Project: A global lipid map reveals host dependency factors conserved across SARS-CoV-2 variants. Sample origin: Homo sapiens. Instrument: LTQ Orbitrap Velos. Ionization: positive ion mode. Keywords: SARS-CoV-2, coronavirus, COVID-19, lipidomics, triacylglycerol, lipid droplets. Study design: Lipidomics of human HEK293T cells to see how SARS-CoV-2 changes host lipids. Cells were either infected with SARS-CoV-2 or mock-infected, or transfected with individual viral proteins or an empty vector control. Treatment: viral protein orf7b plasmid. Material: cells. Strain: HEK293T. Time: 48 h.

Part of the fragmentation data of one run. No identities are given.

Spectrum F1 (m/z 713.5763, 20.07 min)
(570.5521 104) (571.5528 169) (572.5565 1000).

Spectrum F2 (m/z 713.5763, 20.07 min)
(570.6171 114) (571.6803 161) (572.6186 1000).

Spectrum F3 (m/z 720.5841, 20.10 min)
(184.0745 1000) (185.0780 283) (186.0788 114).

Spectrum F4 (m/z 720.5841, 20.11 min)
(184.0726 1000) (185.0885 276) (186.0913 104).

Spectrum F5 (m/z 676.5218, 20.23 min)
(95.0866 49) (124.9384 44) (266.2878 63) (267.2890 78) (311.2596 666) (312.2632 1000) (313.2661 575) (364.2632 96) (365.2673 101) (366.2688 75) (535.5096 93).

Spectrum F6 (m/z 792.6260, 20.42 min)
(184.0986 121) (606.7942 48) (607.6114 136) (651.5402 1000) (733.6184 177) (734.7127 733) (774.6031 95).

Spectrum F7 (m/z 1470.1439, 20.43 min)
(734.5459 674) (735.5783 1000) (736.5697 591) (748.6066 78) (749.6229 143) (750.6268 89) (918.6656 54) (919.7080 49) (1411.0028 66).

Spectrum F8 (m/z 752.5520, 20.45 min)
(267.2683 47) (361.3656 83) (362.2762 144) (363.3557 101) (364.2615 813) (365.2629 1000) (366.2720 554) (387.2691 288) (388.2975 636) (389.2927 485) (390.3050 248) (391.3053 463) (392.3237 239) (611.5450 117) (693.5292 81) (709.5120 181) (734.6223 696).

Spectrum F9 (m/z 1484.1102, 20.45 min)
(589.5513 227) (704.6194 96) (736.9309 145) (737.6634 155) (738.7931 150) (746.7239 77) (747.8890 250) (751.1398 96) (758.5458 118) (763.6760 185) (765.6273 92) (766.6548 304) (780.6729 196) (989.4786 575) (1117.6917 1000) (1199.9812 181).

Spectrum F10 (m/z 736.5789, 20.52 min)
(184.0742 1000) (185.0777 278) (186.0785 112).

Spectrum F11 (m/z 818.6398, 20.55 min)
(184.0888 957) (578.4181 119) (677.6856 190) (758.7162 40) (760.6639 1000) (761.4372 41).

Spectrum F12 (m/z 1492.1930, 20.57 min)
(730.7767 45) (731.6396 513) (732.6254 497) (760.6058 875) (761.6133 750) (774.5628 75) (775.6830 61) (943.6052 1000) (944.6632 825).

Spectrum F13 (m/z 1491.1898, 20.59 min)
(730.7693 85) (731.6478 480) (760.6063 820) (774.6183 85) (943.5978 1000).

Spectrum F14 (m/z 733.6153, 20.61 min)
(184.0118 1000) (185.1000 232) (186.0899 122) (715.6699 137).

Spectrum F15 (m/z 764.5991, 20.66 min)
(184.0742 1000) (185.0778 454) (186.0786 454) (187.0819 111).

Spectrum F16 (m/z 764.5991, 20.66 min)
(184.0325 1000) (185.0978 468) (186.0383 441) (187.1078 87).

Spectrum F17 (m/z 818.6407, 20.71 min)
(184.0638 160) (633.6879 165) (677.6821 347) (759.7772 112) (760.6363 1000).

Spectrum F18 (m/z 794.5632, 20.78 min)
(184.0446 289) (651.5793 89) (652.6224 327) (653.5995 1000).

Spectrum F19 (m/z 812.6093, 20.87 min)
(184.0090 1000) (185.0157 155) (751.5211 76) (752.5402 314) (753.5133 59).

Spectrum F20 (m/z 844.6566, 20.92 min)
(659.6104 1000) (784.6165 94) (786.0261 101) (786.6664 596).

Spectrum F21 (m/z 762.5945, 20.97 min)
(184.0604 1000) (185.0567 194) (186.0916 66) (506.3292 46) (718.6851 41) (719.6937 55) (762.5841 177).

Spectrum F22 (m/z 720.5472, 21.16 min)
(184.0341 119) (577.5776 99) (578.6503 177) (579.5557 1000).

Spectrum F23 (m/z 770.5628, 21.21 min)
(184.0345 253) (627.5646 80) (628.6031 170) (629.5901 1000).

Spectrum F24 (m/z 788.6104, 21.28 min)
(184.0323 1000) (185.0122 188) (186.0390 46) (506.2403 151) (745.5536 56).

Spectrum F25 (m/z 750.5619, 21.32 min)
(184.0743 1000) (185.0779 221) (186.0787 94).

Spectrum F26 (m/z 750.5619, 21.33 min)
(184.0299 1000) (185.0485 167) (186.0695 48) (359.3488 50) (364.3794 48) (387.4360 69) (392.4106 156) (625.6522 175) (626.5867 279) (663.4640 198) (706.5939 299) (707.6353 146) (732.6412 75).

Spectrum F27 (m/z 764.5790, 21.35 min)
(378.3105 1000) (387.3126 568) (404.3903 146) (746.6412 171).

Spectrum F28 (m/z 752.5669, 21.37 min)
(363.2897 355) (364.2454 448) (389.2851 245) (390.2589 1000) (611.5129 418) (693.5067 65) (734.5721 239).

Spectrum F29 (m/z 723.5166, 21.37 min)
(120.9668 241) (133.0865 123) (134.0902 49) (146.9826 766) (184.0743 606) (185.0776 303) (186.0785 225) (187.0816 83) (248.2114 47) (265.2541 69) (274.0684 50) (360.0968 50) (459.2496 49) (483.1042 48) (541.4771 50) (577.5206 378) (599.5059 563) (603.5377 875) (607.3925 77) (608.3967 122) (625.5194 1000) (680.4692 167).

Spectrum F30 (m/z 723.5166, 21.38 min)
(184.1720 67) (185.0510 71) (186.1432 48) (577.6530 40) (599.5464 674) (603.5995 108) (625.5765 1000) (663.8702 140) (664.5190 435) (679.4383 61) (680.6268 83) (706.4993 191).
